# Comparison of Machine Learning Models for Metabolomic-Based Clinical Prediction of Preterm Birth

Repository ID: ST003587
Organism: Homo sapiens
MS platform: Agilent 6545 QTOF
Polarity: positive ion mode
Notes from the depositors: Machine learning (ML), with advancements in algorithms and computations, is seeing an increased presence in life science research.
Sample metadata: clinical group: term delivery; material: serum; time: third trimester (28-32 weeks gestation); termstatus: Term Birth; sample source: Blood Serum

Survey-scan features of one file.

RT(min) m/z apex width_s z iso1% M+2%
8.36 412.320 6.0e2 4 - - -
8.37 254.120 2.4e3 3 - - -
8.37 195.583 4.3e2 4 - - -
8.37 235.130 4.3e2 4 - - -
8.37 311.145 1.2e3 7 - - -
8.37 224.604 1.2e3 4 2 34 -
8.37 637.411 8.4e2 13 - - -
8.37 279.193 7.1e2 7 - - -
8.37 232.590 4.0e2 3 - - -
8.38 255.156 1.1e3 3 - - -
8.38 453.179 6.1e2 4 - - -
8.38 407.183 1.3e3 3 - - -
8.38 208.065 7.7e2 3 - - -
8.38 221.116 6.3e2 4 - - -
8.38 476.185 5.6e2 3 - - -
8.38 291.156 5.1e2 7 - - -
8.38 459.195 4.1e2 3 - - -
8.38 341.120 3.9e2 3 - - -
8.39 333.166 1.2e3 3 - - -
8.39 251.163 8.7e2 3 - - -
8.39 281.172 5.5e2 8 - - -
8.39 233.590 3.9e2 2 - - -
8.39 277.179 1.8e3 4 1 18 -
8.39 476.295 8.6e2 10 - - -
8.39 244.637 7.6e2 3 - - -
8.39 339.153 5.8e2 4 - - -
8.40 414.298 1.5e3 3 1 24 -
8.40 593.385 1.3e3 12 1 33 -
8.40 367.172 1.0e3 4 - - -
8.40 178.580 5.7e2 3 - - -
8.41 467.167 1.6e3 3 1 25 -
8.41 432.309 9.8e2 4 - - -
8.41 531.218 5.3e2 4 - - -
8.41 315.134 4.5e2 3 - - -
8.41 269.172 1.6e3 4 - - -
8.41 265.148 5.6e2 4 - - -
8.41 262.144 4.7e2 4 - - -
8.41 242.070 4.5e2 2 - - -
8.41 340.023 4.4e2 3 - - -
8.41 121.029 4.3e2 2 - - -
8.41 281.135 4.1e2 5 - - -
8.42 476.796 4.3e2 10 - - -
8.42 307.048 1.6e3 3 - - -
8.42 172.052 1.0e3 4 - - -
8.43 299.182 1.7e3 3 - - -
8.43 275.161 1.0e3 14 - - -
8.44 379.208 1.1e3 3 - - -
8.44 251.127 7.4e2 3 - - -
8.44 209.117 4.3e2 3 - - -
8.45 301.177 4.4e2 4 - - -
8.45 99.003 4.0e2 27 - - -
8.46 454.281 7.4e2 10 - - -
8.46 349.162 3.9e2 3 - - -
8.47 505.333 2.2e3 11 1 27 -
8.47 549.359 1.6e3 12 1 30 -
8.47 432.268 5.1e2 11 - - -
8.47 313.176 4.3e2 3 - - -
8.48 339.177 9.8e2 7 - - -
8.49 500.378 4.1e2 9 - - -
8.49 337.162 4.0e2 4 - - -
8.49 319.151 5.3e2 5 - - -
8.50 295.188 4.6e2 12 - - -
8.51 272.294 5.2e2 4 - - -
8.52 153.127 6.8e2 3 - - -
8.52 171.138 6.5e2 4 - - -
8.52 309.167 4.0e2 3 - - -
8.53 193.120 4.1e2 4 - - -
8.53 209.154 2.2e3 4 - - -
8.53 231.136 1.1e3 3 - - -
8.53 213.096 1.0e3 3 - - -
8.53 365.191 4.6e2 4 - - -
8.53 331.151 4.4e2 4 - - -
8.54 369.226 1.9e3 4 1 18 -
8.54 335.218 7.9e2 4 - - -
8.54 121.088 7.0e2 4 - - -
8.54 277.141 1.7e3 4 - - -
8.54 122.096 8.2e2 6 - - -
8.54 451.163 4.0e2 8 - - -
8.55 461.307 2.5e3 11 - - -
8.55 130.966 1.6e3 87 - - -
8.55 305.172 4.9e2 10 - - -
8.55 233.609 4.7e2 3 - - -
8.55 423.234 6.3e2 4 - - -
8.56 303.156 5.8e2 4 - - -
8.56 473.145 4.8e2 9 - - -
8.56 456.352 4.6e2 10 - - -
8.57 269.208 6.0e2 3 - - -
8.57 305.208 4.5e2 12 - - -
8.57 462.311 5.9e2 10 - - -
8.58 211.169 4.5e2 3 - - -
8.58 186.186 1.2e3 4 - - -
8.58 330.299 6.0e2 4 - - -
8.59 417.281 2.6e3 9 - - -
8.59 439.229 2.2e3 4 1 18 -
8.59 321.167 7.4e2 5 - - -
8.59 491.299 4.6e2 10 - - -
8.59 107.951 1.1e3 118 - - -
8.59 415.210 1.0e3 4 - - -
8.59 453.166 6.6e2 3 - - -
8.59 615.380 5.5e2 11 2 66 -
8.60 207.135 9.4e2 4 - - -
8.60 418.285 6.5e2 7 - - -
8.60 185.154 4.9e2 3 - - -
8.60 315.156 4.4e2 6 - - -
8.62 308.125 7.2e2 3 - - -
8.62 355.148 4.8e2 3 - - -
8.63 237.146 5.0e2 4 - - -
8.63 286.143 4.4e2 3 - - -
8.64 195.583 9.7e2 4 - - -
8.64 252.123 5.8e2 4 - - -
8.65 327.007 7.8e2 5 - - -
8.65 469.287 4.4e2 15 - - -
8.65 119.086 4.1e2 2 - - -
8.65 348.989 1.9e3 5 - - -
8.65 135.080 6.3e2 4 - - -
8.65 261.145 6.3e2 5 - - -
8.65 365.192 5.4e2 9 - - -
8.65 523.301 5.1e2 3 - - -
8.66 251.164 1.8e3 4 - - -
8.66 289.177 9.4e2 4 - - -
8.66 98.984 6.9e2 6 - - -
8.66 317.135 5.9e2 4 - - -
8.66 212.200 5.5e2 3 - - -
8.66 112.966 4.0e2 73 - - -
8.66 350.986 2.0e3 5 - - -
8.66 447.273 7.6e2 13 - - -
8.66 352.983 6.2e2 5 - - -
8.66 307.151 3.9e2 22 - - -
8.67 329.004 6.2e2 6 - - -
8.67 571.354 6.1e2 11 2 67 -
8.67 417.224 5.6e2 4 - - -
8.67 165.573 4.8e2 3 - - -
8.68 373.255 7.2e2 6 - - -
8.68 332.315 5.3e2 4 - - -
8.69 272.294 3.9e2 4 - - -
8.69 345.203 1.6e3 5 1 20 -
8.69 269.172 5.0e2 4 - - -
8.70 267.123 5.4e2 4 - - -
8.70 301.252 5.0e2 3 - - -
8.71 517.275 1.1e3 4 1 39 -
8.71 316.188 7.8e2 5 - - -
8.73 258.279 5.9e2 8 - - -
8.73 403.749 4.3e2 12 - - -
8.73 293.135 4.1e2 5 - - -
8.74 312.187 1.1e3 6 - - -
8.74 324.216 5.8e2 3 - - -
8.74 355.148 9.3e2 4 - - -
8.74 367.142 5.3e2 4 - - -
8.75 235.166 1.2e3 5 - - -
8.75 293.173 7.4e2 5 - - -
8.75 304.299 5.8e2 5 - - -
8.75 527.328 6.0e2 11 - - -
8.75 216.096 4.6e2 4 - - -
8.76 330.299 1.2e3 3 - - -
8.76 379.171 6.5e2 5 - - -
8.76 188.070 3.9e2 2 - - -
8.77 403.248 8.5e2 11 - - -
8.78 279.156 8.1e2 9 - - -
8.79 425.260 7.5e2 13 - - -
8.79 381.234 8.0e2 12 - - -
8.79 237.146 4.9e2 16 - - -
8.80 329.229 2.0e3 5 - - -
8.80 295.153 9.8e2 4 - - -
8.80 351.215 1.0e3 4 - - -
8.81 386.252 1.5e3 4 1 21 -
8.81 407.182 1.4e3 3 - - -
8.81 369.226 9.9e2 4 - - -
8.81 695.453 9.6e2 13 - - -
8.81 313.164 8.3e2 3 - - -
8.81 414.284 5.2e2 4 - - -
8.81 195.138 4.2e2 4 - - -
8.82 505.316 5.8e2 10 2 53 -
8.82 468.307 5.6e2 4 - - -
8.82 224.604 5.4e2 3 - - -
8.83 283.130 1.3e3 4 - - -
8.83 426.299 4.6e2 4 - - -
8.83 739.479 4.8e2 12 - - -
8.83 431.260 4.0e2 5 - - -
8.84 163.586 1.3e3 3 - - -
8.84 453.244 6.0e2 3 - - -
8.84 269.172 4.9e2 3 - - -
8.84 777.393 1.3e3 3 1 35 -
8.85 233.587 1.5e3 4 2 26 -
8.85 172.169 9.8e2 4 - - -
8.85 432.250 9.8e2 4 1 28 -
8.85 795.358 7.0e2 2 - - -
8.85 339.213 6.9e2 4 - - -
8.85 425.148 6.2e2 5 - - -
8.85 331.140 5.0e2 3 - - -
8.85 823.376 7.1e2 2 - - -
8.85 404.219 6.6e2 3 - - -
8.86 160.562 9.4e2 4 - - -
8.86 181.076 7.8e2 4 - - -
8.86 254.100 5.8e2 4 - - -
8.86 652.430 5.0e2 13 - - -
8.87 483.301 4.6e2 10 - - -
8.89 651.427 1.6e3 11 - - -
8.89 323.146 1.5e3 5 - - -
8.91 347.182 1.1e3 4 - - -
8.91 449.213 9.6e2 4 - - -
8.91 61.508 4.1e2 11 - - -
8.92 247.167 1.1e3 7 - - -
8.92 251.197 7.0e2 4 - - -
8.92 467.196 2.3e3 6 1 23 -
8.92 335.182 2.3e3 4 1 19 -
8.92 316.188 1.8e3 3 1 21 -
8.92 311.182 1.4e3 4 - - -
8.92 296.162 7.7e2 4 - - -
8.92 409.216 5.5e2 2 - - -
8.92 267.156 4.1e2 3 - - -
8.93 359.218 1.7e3 4 1 20 -
8.93 325.162 1.0e3 4 - - -
8.93 351.177 6.8e2 5 - - -
8.94 271.086 2.5e3 4 - - -
8.94 285.107 1.7e3 2 - - -
8.94 285.145 9.2e2 4 - - -
8.94 319.187 6.9e2 11 - - -
8.94 90.976 6.7e2 4 - - -
8.94 501.176 6.7e2 3 - - -
8.94 405.224 5.1e2 3 - - -
8.94 289.137 4.0e2 2 - - -
8.94 353.132 1.2e3 2 - - -
8.94 365.192 1.1e3 4 - - -
8.94 215.095 9.4e2 4 - - -
8.94 226.951 6.7e2 2 - - -
8.94 602.445 4.7e2 11 - - -
8.95 411.205 9.1e2 3 - - -
8.95 89.008 8.3e2 39 - - -
8.95 297.110 7.2e2 4 - - -
8.95 243.090 6.3e2 4 - - -
8.95 203.102 6.0e2 2 - - -
8.95 238.111 5.2e2 5 - - -
8.95 607.401 2.1e3 11 1 31 -
8.95 345.203 7.5e2 6 - - -
8.95 355.214 5.4e2 3 - - -
8.95 197.085 5.3e2 3 - - -
8.96 278.208 1.5e3 6 - - -
8.96 357.202 8.5e2 3 - - -
8.96 425.213 8.5e2 4 - - -
8.96 140.068 7.9e2 6 - - -
8.96 341.156 7.8e2 5 - - -
8.96 327.192 7.4e2 6 - - -
8.96 361.161 6.5e2 3 - - -
8.96 380.254 5.6e2 7 - - -
8.96 107.966 5.4e2 16 - - -
8.96 644.401 4.0e2 9 - - -
8.96 293.172 3.9e2 14 - - -
8.96 297.146 1.8e3 3 - - -
8.96 235.166 1.5e3 5 - - -
8.96 319.151 5.3e2 3 - - -
8.97 209.190 2.0e3 4 - - -
8.98 191.179 8.4e2 4 - - -
8.98 274.180 4.8e2 9 - - -
8.99 227.082 1.0e3 4 - - -
8.99 142.976 4.0e2 28 - - -
8.99 119.086 2.0e3 4 - - -
8.99 135.080 7.6e2 3 - - -
8.99 473.264 6.2e2 5 - - -
9.00 234.148 1.2e3 4 - - -
9.00 281.138 8.1e2 4 - - -
9.00 846.439 4.9e2 2 1 66 -
9.00 247.596 4.4e2 3 - - -
9.00 867.369 4.3e2 2 - - -
9.00 494.252 1.9e3 3 1 29 -
9.00 514.315 1.4e3 4 - - -
9.00 285.203 5.8e2 5 - - -
9.01 339.153 4.5e2 3 - - -
9.02 490.289 1.5e3 5 1 25 -
9.02 187.586 1.3e3 4 2 27 -
9.02 558.420 5.3e2 12 - - -
9.02 515.317 5.0e2 8 - - -
9.02 495.830 4.5e2 10 - - -
9.02 295.189 2.3e3 4 1 16 -
9.02 498.308 8.5e2 12 2 51 -
9.02 520.321 5.7e2 12 - - -
9.03 563.375 2.7e3 10 1 24 -
9.03 253.631 1.1e3 4 - - -
9.03 805.411 1.5e3 3 1 40 -
9.04 310.235 1.4e3 4 - - -
9.04 298.177 4.0e2 3 - - -
9.05 186.185 1.4e3 5 - - -
9.05 288.253 5.1e2 4 - - -
9.05 321.166 4.2e2 6 - - -
9.05 323.157 4.0e2 4 - - -
9.05 176.143 1.8e3 4 - - -
9.05 369.226 1.2e3 4 - - -
9.05 476.796 5.1e2 12 - - -
9.05 542.332 4.4e2 12 - - -
9.05 99.003 4.0e2 4 - - -
9.06 239.162 6.8e2 5 - - -
9.06 451.163 5.8e2 10 - - -
9.06 212.200 5.6e2 4 - - -
9.06 379.171 4.6e2 4 - - -
9.06 600.375 4.1e2 10 - - -
9.07 359.218 1.0e3 5 1 26 -
9.07 157.083 7.2e2 105 - - -
9.07 473.145 8.0e2 10 - - -
9.07 224.143 6.5e2 4 - - -
9.07 473.817 5.2e2 13 - - -
9.08 476.295 1.2e3 12 - - -
9.08 122.096 9.2e2 8 - - -
9.08 121.088 6.0e2 6 - - -
9.08 190.159 2.5e3 6 1 16 -
9.09 198.186 6.1e2 4 - - -
9.10 238.170 6.5e2 5 - - -
9.10 69.994 4.2e2 14 - - -
9.11 323.148 4.1e2 2 - - -
9.11 333.166 1.3e3 4 - - -
9.11 454.783 6.8e2 13 - - -
9.11 279.193 5.9e2 11 - - -
9.12 274.180 1.8e3 3 1 20 -
9.12 514.394 5.4e2 11 - - -
9.12 105.954 5.0e2 36 - - -
9.12 335.218 4.3e2 14 - - -
9.12 219.137 4.9e2 6 - - -
9.13 454.282 1.4e3 12 - - -
9.13 307.224 7.8e2 6 - - -
9.13 323.154 6.2e2 3 - - -
9.14 276.195 5.8e2 4 - - -
9.15 451.804 5.6e2 13 - - -
9.15 353.206 3.9e2 2 - - -
9.15 556.349 3.9e2 9 - - -
9.16 494.323 1.1e3 4 - - -
9.16 266.638 4.3e2 3 - - -
9.16 432.268 1.7e3 13 - - -
9.17 423.234 2.5e3 4 1 17 -
9.17 518.323 1.7e3 5 - - -
9.17 303.193 7.7e2 3 - - -
9.17 429.791 7.4e2 12 2 43 -
9.17 275.161 5.2e2 6 - - -
9.17 259.166 5.0e2 12 - - -
9.18 279.156 5.7e2 5 - - -
9.18 540.304 5.3e2 5 - - -
9.18 615.380 4.5e2 9 - - -
9.18 432.770 7.1e2 12 - - -
9.18 278.639 5.4e2 7 - - -
9.18 425.250 5.0e2 3 - - -
9.18 445.199 4.9e2 16 - - -
9.20 470.367 5.5e2 10 - - -
9.20 495.190 1.4e3 4 1 24 -
9.21 512.215 8.4e2 3 - - -
9.21 540.247 6.4e2 3 - - -
9.21 332.279 9.4e2 4 - - -
9.21 564.305 6.9e2 4 - - -
9.22 542.323 2.3e3 4 1 24 -
9.22 235.166 1.4e3 6 - - -
9.22 365.172 1.2e3 5 1 25 -
9.22 191.179 9.9e2 4 - - -
9.22 324.141 7.4e2 3 - - -
9.22 293.208 2.1e3 4 - - -
9.22 410.757 8.7e2 9 - - -
9.22 445.278 8.2e2 3 - - -
9.22 290.639 7.2e2 4 - - -
9.22 797.521 5.4e2 12 - - -
9.22 135.117 5.1e2 4 - - -
9.22 353.207 4.1e2 4 - - -
9.23 242.117 7.1e2 3 - - -
9.23 319.187 5.5e2 4 - - -
9.23 593.367 6.5e2 10 - - -
9.23 249.146 4.1e2 4 - - -
9.25 251.162 7.3e2 4 - - -
9.26 410.256 1.7e3 13 - - -
9.26 289.237 4.9e2 4 - - -
9.26 145.122 4.0e2 4 - - -
9.27 407.777 5.5e2 15 - - -
9.27 571.856 3.9e2 14 - - -
9.27 227.201 1.3e3 4 - - -
9.27 325.176 4.3e2 15 - - -
9.27 452.275 4.0e2 4 - - -
9.28 388.243 1.5e3 12 2 40 -
9.28 310.200 8.6e2 3 - - -
9.28 753.495 9.2e2 12 1 44 -
9.28 208.167 3.9e2 2 - - -
9.29 571.355 7.4e2 13 - - -
9.29 381.260 2.4e3 5 1 19 -
9.30 358.258 1.7e3 4 1 18 -
9.30 351.156 1.5e3 4 - - -
9.30 330.227 9.8e2 4 - - -
9.30 313.200 9.2e2 4 - - -
9.30 211.133 5.7e2 4 - - -
9.30 111.117 4.4e2 3 - - -
9.31 295.189 2.3e3 3 1 18 -
9.31 279.098 8.0e2 3 - - -
9.31 647.374 5.4e2 3 - - -
9.31 305.208 6.1e2 5 - - -
9.31 199.170 4.8e2 4 - - -
9.31 169.094 4.0e2 2 - - -
9.32 546.864 4.7e2 13 - - -
9.32 549.843 5.8e2 10 - - -
9.33 359.218 4.1e2 5 - - -
9.34 267.140 7.0e2 7 - - -
9.34 347.182 5.6e2 6 - - -
9.34 431.297 1.9e3 6 1 23 -
9.34 549.341 1.0e3 14 - - -
9.34 383.166 6.0e2 7 - - -
9.35 710.472 6.7e2 11 - - -
9.36 423.234 4.1e2 3 - - -
9.36 104.107 4.0e2 5 - - -
9.36 704.513 4.3e2 10 - - -
9.37 331.151 2.4e3 4 1 17 -
